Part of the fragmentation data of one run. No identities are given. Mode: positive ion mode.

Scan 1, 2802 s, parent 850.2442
mass: 222.019, height: 9 / mass: 267.042, height: 3 / mass: 281.053, height: 14 / mass: 297.105, height: 5 / mass: 341.033, height: 7 / mass: 355.099, height: 63 / mass: 371.119, height: 18 / mass: 429.111, height: 16 / mass: 445.125, height: 23 / mass: 503.117, height: 21 / mass: 519.223, height: 6 / mass: 577.199, height: 11 / mass: 650.599, height: 5 / mass: 748.581, height: 5 / mass: 813.824, height: 7 / mass: 815.196, height: 100 / mass: 831.719, height: 5 / mass: 832.758, height: 6

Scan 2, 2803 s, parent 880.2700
mass: 281.134, height: 32 / mass: 355.084, height: 89 / mass: 356.057, height: 50 / mass: 357.103, height: 77 / mass: 371.181, height: 26 / mass: 372.084, height: 15 / mass: 373.077, height: 20 / mass: 429.164, height: 16 / mass: 431.151, height: 20 / mass: 445.148, height: 22 / mass: 446.238, height: 23 / mass: 447.206, height: 35 / mass: 503.224, height: 19 / mass: 505.200, height: 30 / mass: 579.123, height: 15 / mass: 793.510, height: 47 / mass: 817.139, height: 100 / mass: 820.639, height: 21

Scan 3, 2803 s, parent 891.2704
mass: 606.237, height: 24 / mass: 627.680, height: 100 / mass: 691.478, height: 18 / mass: 705.702, height: 53 / mass: 706.646, height: 29 / mass: 779.684, height: 25 / mass: 803.690, height: 35 / mass: 805.615, height: 35 / mass: 806.696, height: 27 / mass: 810.024, height: 22 / mass: 827.908, height: 40 / mass: 831.698, height: 38 / mass: 833.572, height: 44 / mass: 845.702, height: 21 / mass: 856.706, height: 18 / mass: 858.802, height: 22 / mass: 872.747, height: 74 / mass: 873.751, height: 85

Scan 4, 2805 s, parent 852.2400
mass: 281.042, height: 9 / mass: 355.081, height: 38 / mass: 356.074, height: 19 / mass: 357.169, height: 25 / mass: 371.132, height: 12 / mass: 373.128, height: 7 / mass: 429.141, height: 7 / mass: 430.150, height: 7 / mass: 431.154, height: 10 / mass: 445.139, height: 9 / mass: 446.327, height: 7 / mass: 447.149, height: 15 / mass: 503.179, height: 7 / mass: 505.203, height: 15 / mass: 520.966, height: 10 / mass: 793.622, height: 14 / mass: 816.551, height: 28 / mass: 817.256, height: 100

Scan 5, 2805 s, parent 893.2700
mass: 510.434, height: 26 / mass: 589.268, height: 21 / mass: 613.319, height: 20 / mass: 633.592, height: 22 / mass: 648.469, height: 20 / mass: 707.657, height: 36 / mass: 708.602, height: 50 / mass: 752.607, height: 21 / mass: 808.559, height: 26 / mass: 811.638, height: 25 / mass: 814.216, height: 21 / mass: 829.875, height: 30 / mass: 830.907, height: 26 / mass: 833.555, height: 49 / mass: 834.553, height: 40 / mass: 837.509, height: 100 / mass: 874.719, height: 76 / mass: 875.686, height: 51

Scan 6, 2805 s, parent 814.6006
mass: 91.054, height: 4 / mass: 93.069, height: 4 / mass: 95.085, height: 5 / mass: 105.069, height: 4 / mass: 107.085, height: 3 / mass: 119.085, height: 5 / mass: 131.085, height: 4 / mass: 133.100, height: 3 / mass: 184.072, height: 100 / mass: 185.076, height: 5 / mass: 207.051, height: 7 / mass: 341.303, height: 4 / mass: 342.307, height: 4 / mass: 387.287, height: 5 / mass: 629.543, height: 15 / mass: 673.514, height: 15

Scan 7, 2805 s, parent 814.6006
mass: 183.967, height: 6 / mass: 544.426, height: 5 / mass: 627.627, height: 7 / mass: 628.631, height: 10 / mass: 629.607, height: 100 / mass: 673.583, height: 80 / mass: 755.529, height: 4 / mass: 756.600, height: 31 / mass: 796.667, height: 5

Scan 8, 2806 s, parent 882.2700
mass: 184.084, height: 54 / mass: 281.022, height: 20 / mass: 283.139, height: 20 / mass: 355.070, height: 61 / mass: 356.074, height: 56 / mass: 357.062, height: 87 / mass: 358.159, height: 32 / mass: 431.141, height: 27 / mass: 447.198, height: 19 / mass: 505.202, height: 29 / mass: 507.147, height: 20 / mass: 579.152, height: 19 / mass: 697.726, height: 28 / mass: 794.668, height: 57 / mass: 795.547, height: 34 / mass: 818.159, height: 29 / mass: 819.220, height: 100 / mass: 864.516, height: 20

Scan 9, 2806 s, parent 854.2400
mass: 183.993, height: 14 / mass: 283.048, height: 5 / mass: 355.042, height: 12 / mass: 356.041, height: 9 / mass: 357.058, height: 24 / mass: 358.142, height: 8 / mass: 359.060, height: 7 / mass: 373.147, height: 8 / mass: 431.129, height: 7 / mass: 433.107, height: 5 / mass: 447.154, height: 8 / mass: 504.785, height: 5 / mass: 669.700, height: 5 / mass: 671.521, height: 7 / mass: 794.564, height: 10 / mass: 795.573, height: 31 / mass: 819.125, height: 100 / mass: 836.706, height: 7

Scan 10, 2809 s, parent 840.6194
mass: 184.042, height: 13 / mass: 653.708, height: 3 / mass: 654.669, height: 5 / mass: 655.663, height: 100 / mass: 699.702, height: 7 / mass: 781.527, height: 13 / mass: 782.672, height: 46 / mass: 822.792, height: 4

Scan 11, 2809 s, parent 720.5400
mass: 184.072, height: 100 / mass: 185.076, height: 25 / mass: 186.076, height: 10

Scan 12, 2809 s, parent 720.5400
mass: 184.041, height: 100 / mass: 185.012, height: 29 / mass: 186.042, height: 13 / mass: 596.531, height: 7

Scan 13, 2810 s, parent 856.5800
mass: 184.005, height: 100 / mass: 357.016, height: 4 / mass: 359.105, height: 3 / mass: 671.538, height: 18 / mass: 769.554, height: 21 / mass: 796.484, height: 6 / mass: 797.546, height: 12 / mass: 821.249, height: 13 / mass: 838.714, height: 4

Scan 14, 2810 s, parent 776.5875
mass: 184.053, height: 14 / mass: 591.626, height: 7 / mass: 635.580, height: 100 / mass: 717.605, height: 6 / mass: 718.673, height: 17 / mass: 758.640, height: 10

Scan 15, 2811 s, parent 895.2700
mass: 516.544, height: 29 / mass: 613.844, height: 53 / mass: 635.525, height: 52 / mass: 695.650, height: 27 / mass: 709.759, height: 22 / mass: 710.712, height: 33 / mass: 725.680, height: 52 / mass: 746.569, height: 27 / mass: 775.733, height: 21 / mass: 782.588, height: 31 / mass: 797.362, height: 23 / mass: 810.667, height: 56 / mass: 834.640, height: 52 / mass: 835.714, height: 100 / mass: 836.956, height: 34 / mass: 839.129, height: 28 / mass: 876.873, height: 45 / mass: 877.799, height: 81

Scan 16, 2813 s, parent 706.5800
mass: 184.072, height: 100 / mass: 185.076, height: 29 / mass: 186.076, height: 23

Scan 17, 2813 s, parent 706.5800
mass: 184.035, height: 100 / mass: 185.009, height: 39 / mass: 186.028, height: 33 / mass: 186.995, height: 4 / mass: 688.640, height: 17

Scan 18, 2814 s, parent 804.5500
mass: 184.011, height: 13 / mass: 621.547, height: 21 / mass: 744.755, height: 12 / mass: 745.520, height: 100

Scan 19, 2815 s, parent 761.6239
mass: 183.997, height: 100 / mass: 184.988, height: 19 / mass: 506.218, height: 4 / mass: 575.564, height: 4 / mass: 576.564, height: 17 / mass: 578.530, height: 4 / mass: 619.453, height: 4 / mass: 620.579, height: 30 / mass: 622.089, height: 3 / mass: 637.604, height: 6 / mass: 702.606, height: 7 / mass: 718.511, height: 24 / mass: 743.601, height: 20 / mass: 761.630, height: 11

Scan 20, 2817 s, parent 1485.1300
mass: 703.654, height: 51 / mass: 704.686, height: 3 / mass: 781.797, height: 6 / mass: 782.640, height: 80 / mass: 796.668, height: 9 / mass: 964.835, height: 9 / mass: 965.709, height: 100

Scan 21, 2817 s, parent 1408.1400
mass: 703.638, height: 56 / mass: 704.652, height: 100 / mass: 705.610, height: 57 / mass: 718.638, height: 6 / mass: 719.725, height: 4 / mass: 886.774, height: 28 / mass: 887.715, height: 70 / mass: 888.700, height: 51

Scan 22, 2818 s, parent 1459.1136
mass: 703.616, height: 54 / mass: 717.710, height: 3 / mass: 756.585, height: 83 / mass: 757.276, height: 4 / mass: 770.680, height: 9 / mass: 939.648, height: 100

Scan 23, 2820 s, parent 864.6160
mass: 184.105, height: 11 / mass: 402.414, height: 10 / mass: 403.495, height: 11 / mass: 418.449, height: 8 / mass: 625.597, height: 6 / mass: 665.660, height: 21 / mass: 679.738, height: 84 / mass: 723.607, height: 37 / mass: 763.714, height: 15 / mass: 779.724, height: 12 / mass: 804.776, height: 10 / mass: 805.785, height: 13 / mass: 806.680, height: 100 / mass: 828.824, height: 7 / mass: 834.930, height: 6 / mass: 846.007, height: 10 / mass: 846.718, height: 85 / mass: 847.397, height: 7

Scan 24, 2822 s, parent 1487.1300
mass: 703.599, height: 35 / mass: 704.612, height: 48 / mass: 705.601, height: 23 / mass: 718.600, height: 3 / mass: 730.705, height: 4 / mass: 731.731, height: 4 / mass: 756.709, height: 5 / mass: 757.608, height: 5 / mass: 782.661, height: 48 / mass: 783.622, height: 81 / mass: 784.607, height: 49 / mass: 796.697, height: 5 / mass: 797.632, height: 6 / mass: 798.618, height: 5 / mass: 965.678, height: 36 / mass: 966.686, height: 100 / mass: 967.668, height: 78

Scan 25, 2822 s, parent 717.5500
mass: 184.021, height: 100 / mass: 198.122, height: 4 / mass: 658.547, height: 19 / mass: 699.687, height: 30

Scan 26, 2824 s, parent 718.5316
mass: 184.023, height: 100 / mass: 185.009, height: 15 / mass: 660.582, height: 16 / mass: 701.641, height: 3

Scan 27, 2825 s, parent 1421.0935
mass: 703.619, height: 57 / mass: 717.808, height: 7 / mass: 718.572, height: 71 / mass: 732.671, height: 7 / mass: 901.644, height: 100

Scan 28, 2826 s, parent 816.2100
mass: 183.975, height: 27 / mass: 416.365, height: 4 / mass: 630.639, height: 15 / mass: 631.661, height: 31 / mass: 673.824, height: 8 / mass: 674.619, height: 100 / mass: 675.603, height: 48 / mass: 756.596, height: 6 / mass: 757.490, height: 6 / mass: 758.632, height: 4 / mass: 780.696, height: 4 / mass: 797.771, height: 20 / mass: 798.767, height: 22 / mass: 799.886, height: 3

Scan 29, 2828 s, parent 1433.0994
mass: 703.629, height: 55 / mass: 704.608, height: 52 / mass: 718.686, height: 3 / mass: 730.649, height: 69 / mass: 731.604, height: 66 / mass: 744.687, height: 9 / mass: 745.666, height: 7 / mass: 913.618, height: 80 / mass: 914.644, height: 100 / mass: 1082.241, height: 4

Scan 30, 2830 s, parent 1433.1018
mass: 703.601, height: 58 / mass: 717.624, height: 3 / mass: 730.585, height: 78 / mass: 744.609, height: 9 / mass: 913.629, height: 100

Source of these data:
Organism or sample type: Mus musculus
Mass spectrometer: LTQ Orbitrap Velos
Preparation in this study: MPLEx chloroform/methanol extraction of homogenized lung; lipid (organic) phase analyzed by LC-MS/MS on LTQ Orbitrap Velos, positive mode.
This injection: material: lung; time: 7 days; method: lipidomics LC-MS/MS positive mode, LTQ Orbitrap Velos
Title: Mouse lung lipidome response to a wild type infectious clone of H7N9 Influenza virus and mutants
